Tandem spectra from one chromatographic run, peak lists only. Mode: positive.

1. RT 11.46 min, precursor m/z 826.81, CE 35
513.09,2%
535.74,4%
544.92,9%
554.84,4%
560.53,2%
598.46,6%
645.15,3%
648.30,2%
654.31,3%
689.70,52%
690.83,100%
708.03,7%
711.80,33%
712.74,39%
713.77,7%
729.68,7%
732.79,10%
764.09,4%
768.40,4%
781.00,4%
790.26,3%
790.90,4%
799.22,4%
799.96,2%
807.99,10%
808.77,18%
809.60,8%
826.50,2%

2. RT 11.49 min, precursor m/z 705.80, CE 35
234.93,18%
424.69,8%
477.05,7%
503.01,9%
507.31,11%
550.87,9%
561.88,8%
570.09,32%
570.93,90%
591.75,40%
593.01,97%
610.47,100%
611.85,11%
612.75,80%
621.43,14%
622.05,19%
630.67,14%
642.87,22%
661.10,7%
662.29,23%
663.82,8%
665.93,11%
670.96,8%
678.39,8%
680.57,15%
688.17,53%
688.85,93%
689.65,16%

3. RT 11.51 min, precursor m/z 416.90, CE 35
281.07,4%
285.21,3%
291.04,3%
302.37,8%
303.00,8%
320.86,7%
321.97,7%
322.97,19%
327.06,32%
327.94,86%
328.99,53%
336.88,2%
345.95,8%
353.33,4%
355.30,3%
371.11,5%
372.10,3%
373.02,7%
375.49,5%
376.22,3%
384.60,4%
389.96,4%
394.60,3%
396.92,5%
398.07,25%
398.92,100%
399.82,82%
416.79,11%

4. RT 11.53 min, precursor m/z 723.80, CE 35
269.27,3%
430.90,14%
440.90,6%
522.19,3%
546.75,3%
586.19,19%
587.09,38%
587.83,30%
608.80,16%
609.88,100%
625.29,10%
627.41,8%
628.67,12%
629.93,7%
647.48,6%
651.89,4%
660.74,8%
661.63,7%
676.98,7%
677.92,3%
679.09,4%
687.61,4%
695.31,3%
697.54,4%
705.21,30%
705.86,47%
706.88,22%
723.51,7%

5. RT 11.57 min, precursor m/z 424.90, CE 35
158.91,100%
288.15,1%
289.00,2%
295.81,2%
310.84,3%
330.19,1%
331.08,12%
348.09,2%
378.95,1%
382.98,1%
405.88,8%
406.89,20%
407.84,2%
424.94,2%

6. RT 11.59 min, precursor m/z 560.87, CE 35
158.90,25%
295.19,7%
381.16,5%
407.01,10%
423.67,16%
424.88,89%
430.19,4%
445.74,14%
446.93,29%
456.96,6%
465.02,6%
466.31,31%
467.04,89%
469.74,6%
473.14,7%
475.91,8%
479.80,6%
482.71,8%
487.95,6%
497.94,4%
516.58,12%
520.00,12%
525.25,7%
533.35,8%
541.96,76%
542.98,100%
543.96,15%
560.66,16%

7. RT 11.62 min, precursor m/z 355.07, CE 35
267.07,100%
284.93,11%
336.94,6%
337.83,1%
339.13,3%
354.91,2%

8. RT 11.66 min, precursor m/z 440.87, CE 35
158.97,100%
175.06,3%
272.99,1%
284.57,2%
303.71,3%
305.00,4%
309.00,1%
316.28,2%
325.96,9%
327.03,6%
333.24,3%
342.46,2%
346.06,2%
346.93,14%
349.07,1%
356.26,2%
367.55,2%
378.21,2%
380.36,2%
385.91,1%
395.93,2%
397.16,4%
399.86,5%
401.93,2%
421.86,81%
422.95,64%
423.86,26%
440.95,7%

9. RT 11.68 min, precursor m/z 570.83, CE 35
225.05,5%
300.83,7%
338.19,5%
374.87,3%
386.76,4%
410.58,3%
436.89,100%
441.06,11%
457.64,8%
458.87,68%
476.26,4%
477.04,6%
478.26,6%
478.88,24%
479.50,3%
483.18,3%
487.28,8%
496.40,6%
515.50,3%
527.75,4%
530.88,8%
531.88,5%
536.92,6%
549.86,6%
554.29,39%
554.92,68%
555.90,25%
557.04,5%

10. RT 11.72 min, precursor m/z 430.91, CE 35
158.99,100%
294.89,20%
316.29,3%
316.95,7%
334.55,2%
335.76,1%
336.90,23%
340.94,5%
342.08,12%
343.03,6%
412.05,5%
412.94,15%
431.02,2%

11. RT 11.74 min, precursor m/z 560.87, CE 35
158.84,20%
319.83,3%
335.61,3%
354.87,5%
391.29,3%
403.89,6%
424.35,37%
424.99,66%
442.87,5%
446.12,23%
447.08,35%
465.95,27%
466.99,100%
471.23,13%
472.13,4%
479.94,4%
484.57,6%
486.91,4%
497.85,4%
514.80,4%
516.41,5%
524.81,3%
530.11,3%
541.86,83%
542.91,99%
543.99,17%
557.64,3%
560.68,12%

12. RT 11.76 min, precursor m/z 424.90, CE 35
158.99,100%
288.99,2%
310.83,3%
329.47,2%
330.87,24%
364.42,1%
379.23,2%
380.02,1%
406.09,8%
406.90,18%
407.98,2%
424.61,2%

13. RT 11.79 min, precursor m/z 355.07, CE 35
260.91,2%
266.96,100%
285.02,14%
336.92,6%
338.04,1%
339.07,5%

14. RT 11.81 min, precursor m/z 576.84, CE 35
281.42,5%
311.13,5%
346.94,6%
419.31,9%
435.77,5%
439.86,18%
440.90,42%
453.43,6%
461.87,18%
462.93,55%
480.94,8%
481.85,13%
482.89,56%
500.74,6%
513.43,12%
519.12,6%
531.60,9%
533.14,12%
534.74,7%
535.79,7%
540.49,8%
548.00,7%
557.06,14%
557.91,39%
558.89,100%
559.82,19%
562.10,8%
577.00,15%

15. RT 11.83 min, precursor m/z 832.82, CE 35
424.86,5%
430.99,2%
560.29,2%
561.01,10%
696.65,100%
697.59,1%
717.93,3%
718.78,10%
736.55,1%
738.76,12%
796.38,2%
812.28,1%
814.18,4%
814.94,6%

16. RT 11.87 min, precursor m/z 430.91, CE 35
158.99,100%
294.92,19%
317.00,6%
335.02,1%
336.97,28%
341.11,3%
342.06,11%
343.08,7%
359.29,2%
411.04,1%
411.91,3%
412.96,13%
430.93,2%

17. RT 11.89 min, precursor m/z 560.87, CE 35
158.88,11%
409.20,3%
424.20,20%
424.96,60%
441.75,2%
443.38,6%
445.85,8%
446.77,23%
464.47,4%
465.90,4%
466.88,70%
476.09,4%
484.64,8%
492.96,4%
498.92,3%
502.19,2%
511.00,2%
513.88,3%
515.87,3%
516.92,4%
519.71,4%
522.96,2%
524.38,3%
525.25,2%
541.74,27%
542.77,100%
543.88,6%
560.84,6%

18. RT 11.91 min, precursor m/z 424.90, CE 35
158.93,100%
289.10,2%
310.88,1%
329.98,1%
330.98,14%
332.52,1%
348.80,2%
380.92,2%
405.80,6%
406.92,18%
407.91,1%
424.57,2%

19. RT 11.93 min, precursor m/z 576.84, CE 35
293.02,5%
354.63,12%
369.08,5%
380.86,8%
439.17,7%
440.21,31%
441.10,23%
444.81,14%
450.13,5%
460.65,6%
461.82,40%
462.90,78%
480.74,12%
481.90,24%
482.82,80%
504.98,6%
513.82,19%
528.97,5%
532.12,16%
540.32,6%
542.84,5%
545.90,6%
550.30,6%
557.39,15%
558.23,58%
558.92,100%
559.90,22%
576.94,14%

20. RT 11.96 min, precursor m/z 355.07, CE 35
218.98,1%
240.96,1%
260.77,2%
267.04,100%
269.16,2%
284.94,12%
336.87,9%
339.11,3%

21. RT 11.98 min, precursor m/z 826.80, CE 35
544.88,4%
554.90,2%
560.95,6%
597.04,2%
689.82,19%
690.81,100%
697.78,2%
707.60,1%
708.51,6%
711.78,10%
712.70,12%
729.94,3%
730.90,2%
731.81,3%
732.86,20%
741.73,1%
763.72,1%
780.42,2%
781.07,1%
796.54,1%
799.26,1%
806.18,1%
807.28,1%
807.97,4%
808.73,12%
827.03,1%

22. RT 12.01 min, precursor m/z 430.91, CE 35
158.88,100%
294.90,19%
315.86,1%
316.93,5%
334.82,2%
336.24,2%
336.89,25%
341.11,3%
342.01,8%
342.98,7%
411.16,1%
411.98,5%
412.89,12%
430.89,2%

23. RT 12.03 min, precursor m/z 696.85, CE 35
560.33,9%
560.99,100%
582.87,3%
602.14,2%
602.97,4%
678.07,2%
678.77,5%
696.82,2%

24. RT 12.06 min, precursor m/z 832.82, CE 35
424.85,6%
430.98,3%
560.08,1%
560.95,13%
696.73,100%
717.75,2%
718.77,6%
736.53,1%
738.74,13%
813.90,3%
814.72,9%
832.77,1%

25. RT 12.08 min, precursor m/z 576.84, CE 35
354.95,6%
368.89,3%
374.98,4%
436.05,5%
439.98,20%
440.96,54%
461.97,28%
463.01,45%
470.96,5%
480.66,11%
482.06,28%
482.94,68%
488.10,4%
489.21,9%
490.68,3%
491.52,7%
499.63,4%
500.77,5%
512.91,6%
532.04,6%
532.93,16%
540.79,5%
550.88,4%
557.38,7%
558.25,50%
558.86,100%
559.79,13%
576.83,16%

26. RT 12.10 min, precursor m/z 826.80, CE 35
544.88,4%
560.81,3%
605.95,1%
689.83,25%
690.90,100%
696.69,2%
707.82,7%
708.47,6%
711.75,15%
712.85,19%
720.94,1%
729.71,2%
730.68,2%
732.16,2%
732.86,17%
740.81,2%
741.86,3%
747.08,1%
763.98,1%
765.02,1%
780.42,3%
782.91,1%
785.97,1%
807.80,9%
808.61,19%
826.77,5%

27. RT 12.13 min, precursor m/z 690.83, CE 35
503.01,2%
554.10,10%
554.98,35%
564.88,3%
571.54,4%
572.37,6%
574.76,2%
575.94,12%
576.85,21%
578.18,2%
593.70,2%
594.78,2%
596.77,100%
613.65,4%
614.71,10%
628.75,2%
644.32,2%
645.06,2%
646.09,2%
646.80,2%
653.79,2%
654.78,4%
658.77,2%
670.97,3%
672.13,11%
672.90,29%
673.92,3%
690.69,8%

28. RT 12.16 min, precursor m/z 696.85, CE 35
560.90,100%
578.56,1%
582.11,1%
582.81,4%
602.95,5%
678.01,2%
678.82,6%
696.60,2%

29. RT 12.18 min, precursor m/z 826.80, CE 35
544.90,3%
554.32,2%
555.02,1%
560.93,4%
596.98,3%
689.92,21%
690.85,100%
696.75,1%
707.24,3%
708.19,11%
709.03,3%
710.35,1%
711.84,12%
712.86,18%
729.78,5%
732.23,7%
732.91,20%
740.97,2%
741.97,1%
750.94,1%
763.77,1%
780.82,2%
781.96,1%
807.72,7%
808.61,23%
809.84,2%
812.16,1%
826.91,3%

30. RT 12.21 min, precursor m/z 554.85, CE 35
364.99,6%
366.91,3%
417.97,5%
418.95,27%
424.80,4%
439.94,11%
440.91,32%
458.93,12%
460.32,16%
460.97,100%
469.16,7%
469.91,5%
475.84,4%
477.17,6%
478.07,13%
478.76,3%
492.11,3%
509.75,5%
510.84,7%
513.88,3%
517.97,8%
518.78,13%
526.62,5%
534.54,13%
536.09,71%
536.90,84%
537.88,18%
554.94,12%

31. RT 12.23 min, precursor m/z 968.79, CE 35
560.91,23%
562.09,1%
563.20,1%
675.56,1%
680.70,1%
696.64,33%
748.09,1%
766.24,1%
781.20,1%
831.86,16%
832.79,100%
839.03,1%
841.04,1%
851.05,2%
853.82,6%
854.65,31%
866.44,1%
871.95,2%
872.67,4%
874.85,9%
883.80,1%
905.66,2%
922.15,1%
936.79,3%
949.49,7%
950.54,17%
951.38,2%
968.60,4%

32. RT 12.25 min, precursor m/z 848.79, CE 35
430.97,20%
566.95,6%
575.29,14%
576.18,21%
576.95,44%
618.66,4%
696.80,5%
711.97,54%
712.85,90%
732.20,5%
733.01,10%
733.90,61%
734.88,100%
751.52,7%
752.45,25%
754.08,20%
754.80,38%
755.81,6%
763.09,12%
801.93,10%
802.69,13%
812.76,9%
819.75,6%
827.85,6%
829.61,61%
830.64,99%
831.52,14%
848.87,17%

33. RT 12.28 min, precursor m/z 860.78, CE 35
431.07,4%
577.19,4%
578.52,4%
587.89,8%
588.92,14%
610.40,5%
696.94,6%
723.17,12%
723.79,57%
724.87,58%
742.65,5%
744.87,5%
745.68,100%
746.70,99%
764.22,22%
765.27,8%
766.25,17%
766.92,10%
775.00,4%
775.84,15%
783.90,5%
814.60,7%
824.79,8%
840.56,5%
841.64,38%
842.63,83%
843.62,10%
860.52,19%

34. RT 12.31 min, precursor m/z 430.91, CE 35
159.04,100%
294.96,21%
316.83,4%
335.87,2%
336.98,31%
341.03,3%
341.99,9%
343.12,5%
359.76,1%
412.01,6%
412.95,17%
430.64,1%

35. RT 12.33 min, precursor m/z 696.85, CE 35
560.77,100%
582.86,4%
602.76,7%
620.38,1%
677.75,3%
678.77,8%
696.79,2%

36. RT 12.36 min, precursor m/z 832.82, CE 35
424.95,5%
430.91,4%
560.88,14%
696.26,25%
696.95,100%
717.88,4%
718.88,11%
736.65,1%
738.10,4%
738.82,14%
769.44,1%
796.84,1%
813.64,5%
814.65,12%
832.68,3%

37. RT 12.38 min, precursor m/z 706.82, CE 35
424.76,8%
436.95,7%
500.21,5%
521.07,5%
572.05,26%
572.88,73%
589.10,4%
592.99,10%
593.95,28%
594.77,39%
597.01,4%
612.68,8%
613.78,12%
614.86,100%
623.80,9%
631.91,13%
632.86,16%
636.66,6%
662.70,9%
664.55,11%
672.03,4%
672.94,17%
677.24,4%
678.75,5%
688.88,4%
690.08,22%
690.74,82%
691.65,16%

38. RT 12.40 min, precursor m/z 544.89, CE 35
158.92,34%
236.88,3%
261.05,2%
357.03,2%
358.83,2%
407.96,15%
409.09,9%
428.94,2%
430.26,11%
430.95,30%
448.83,7%
450.02,9%
450.87,43%
451.96,5%
458.17,2%
468.17,9%
468.93,11%
484.74,2%
498.87,2%
500.55,3%
508.06,5%
508.99,10%
524.93,2%
526.19,29%
526.81,100%
527.88,11%
543.35,2%
544.71,16%

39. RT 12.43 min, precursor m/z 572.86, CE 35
301.00,7%
323.05,2%
342.71,2%
436.79,67%
450.86,2%
456.88,4%
457.96,12%
458.96,59%
476.53,3%
477.73,8%
478.72,27%
479.53,4%
488.00,2%
496.16,4%
496.79,5%
511.23,2%
513.67,2%
526.15,3%
529.26,3%
533.71,2%
534.98,3%
536.83,5%
541.79,2%
552.77,13%
554.29,25%
554.93,100%
556.02,11%
572.90,16%

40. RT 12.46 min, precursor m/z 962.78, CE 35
554.76,1%
560.96,2%
690.85,2%
826.71,100%
847.88,1%
848.81,6%
868.78,8%
944.85,3%
962.62,1%

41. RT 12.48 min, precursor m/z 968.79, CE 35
497.95,1%
560.91,21%
646.59,1%
696.64,21%
718.75,2%
738.51,1%
762.74,1%
764.76,5%
808.72,1%
832.67,100%
835.94,1%
852.42,2%
853.76,8%
854.74,17%
871.72,2%
872.47,5%
873.58,2%
874.78,15%
882.63,2%
891.89,3%
892.82,1%
922.77,3%
924.97,3%
949.95,9%
950.82,12%
968.67,3%

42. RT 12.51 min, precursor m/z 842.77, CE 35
560.31,10%
560.97,88%
570.10,8%
592.50,8%
705.76,68%
706.86,94%
723.96,5%
727.22,6%
727.83,47%
728.83,81%
746.88,7%
748.25,39%
748.94,17%
756.73,11%
760.58,4%
779.92,5%
795.74,10%
796.73,12%
798.59,6%
805.86,5%
806.75,11%
810.65,6%
821.81,5%
822.75,7%
823.75,40%
824.66,100%
825.61,5%
842.72,15%

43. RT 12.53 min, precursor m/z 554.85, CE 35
366.91,3%
397.68,3%
417.74,4%
418.82,24%
422.87,6%
429.05,3%
439.98,6%
441.00,19%
459.15,5%
460.32,26%
460.98,70%
470.05,4%
477.85,12%
478.73,11%
491.34,4%
492.81,3%
498.90,3%
508.85,5%
510.33,5%
510.98,3%
513.68,5%
518.78,10%
533.97,4%
535.04,13%
536.01,38%
536.87,100%
537.84,9%
554.91,8%

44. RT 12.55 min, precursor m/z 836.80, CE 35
554.82,9%
564.11,4%
565.07,4%
677.93,4%
682.54,4%
697.24,3%
698.90,6%
700.06,46%
700.95,99%
704.74,3%
721.98,26%
722.80,57%
739.78,3%
740.75,12%
741.61,8%
742.62,45%
751.98,3%
760.55,5%
773.80,5%
778.84,3%
790.62,4%
791.76,4%
799.11,4%
800.83,5%
817.82,30%
818.66,100%
819.51,10%
836.66,14%

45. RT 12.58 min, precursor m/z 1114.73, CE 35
560.96,6%
612.62,3%
696.66,21%
705.58,3%
706.90,4%
801.99,3%
820.75,3%
832.87,3%
841.22,11%
842.57,5%
892.81,6%
951.30,4%
977.69,47%
978.67,100%
979.36,6%
986.37,4%
996.43,3%
999.66,20%
1000.65,17%
1018.14,4%
1019.51,4%
1020.56,8%
1051.48,8%
1061.44,4%
1095.67,13%
1096.59,14%
1097.51,5%
1114.54,5%

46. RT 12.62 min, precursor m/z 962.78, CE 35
554.75,1%
560.98,3%
690.90,2%
824.75,1%
826.68,100%
848.53,12%
867.10,1%
868.27,2%
868.92,6%
944.48,3%
962.62,2%

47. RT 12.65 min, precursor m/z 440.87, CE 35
158.95,52%
243.06,2%
295.24,3%
303.86,9%
305.07,5%
325.91,16%
326.91,8%
343.94,2%
344.90,3%
345.86,4%
347.02,22%
351.75,3%
355.05,4%
355.86,2%
364.79,2%
367.22,2%
376.98,1%
380.25,2%
394.75,1%
397.26,6%
399.00,1%
404.15,5%
404.88,2%
420.63,4%
421.94,79%
422.87,100%
423.87,9%
440.86,7%

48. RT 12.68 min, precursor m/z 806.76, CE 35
560.86,4%
669.83,51%
670.73,100%
671.42,4%
691.02,8%
691.97,35%
692.86,48%
693.75,5%
709.89,6%
711.73,14%
712.74,29%
721.74,4%
727.18,5%
741.65,3%
742.61,4%
743.94,6%
748.54,4%
759.99,6%
760.88,6%
762.93,5%
769.99,13%
770.85,3%
786.15,4%
786.93,12%
787.88,46%
788.72,86%
789.89,8%
806.92,17%

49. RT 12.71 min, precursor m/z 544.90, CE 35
158.96,17%
407.20,2%
408.02,2%
409.04,8%
419.09,1%
426.85,1%
430.31,4%
430.98,24%
448.83,3%
450.29,10%
451.05,21%
451.99,2%
456.94,2%
458.29,2%
459.01,2%
467.73,1%
468.83,4%
469.73,2%
472.39,1%
497.78,2%
499.90,1%
503.98,2%
508.84,2%
524.73,5%
526.67,100%
527.88,6%
535.15,1%
544.68,11%

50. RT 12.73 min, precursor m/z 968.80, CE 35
474.79,2%
560.93,22%
578.20,2%
662.56,2%
696.73,31%
718.71,2%
780.86,2%
831.96,27%
832.82,100%
844.98,2%
850.85,4%
854.10,13%
854.83,28%
872.04,2%
872.72,6%
874.77,24%
892.73,8%
902.50,3%
905.88,3%
906.53,2%
910.90,2%
922.56,5%
924.20,2%
928.17,2%
932.53,2%
948.70,3%
950.31,27%
951.23,4%

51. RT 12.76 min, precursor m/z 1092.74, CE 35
683.47,2%
690.68,4%
809.90,2%
810.90,3%
819.45,2%
820.33,6%
826.81,12%
844.87,2%
862.92,2%
871.09,2%
884.88,4%
933.69,2%
955.89,37%
956.86,100%
962.56,2%
966.66,3%
974.05,4%
977.27,6%
978.04,14%
979.02,4%
998.50,30%
999.37,2%
1045.51,4%
1046.49,2%
1055.49,2%
1060.59,2%
1073.79,15%
1074.67,18%

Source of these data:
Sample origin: Homo sapiens
Mass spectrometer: Thermo LTQ XL
Fraction: gel slice 9
Method: gel loaded with 175ug_Peptide
Material: sweat
Treatment: exercise on treadmill
Sample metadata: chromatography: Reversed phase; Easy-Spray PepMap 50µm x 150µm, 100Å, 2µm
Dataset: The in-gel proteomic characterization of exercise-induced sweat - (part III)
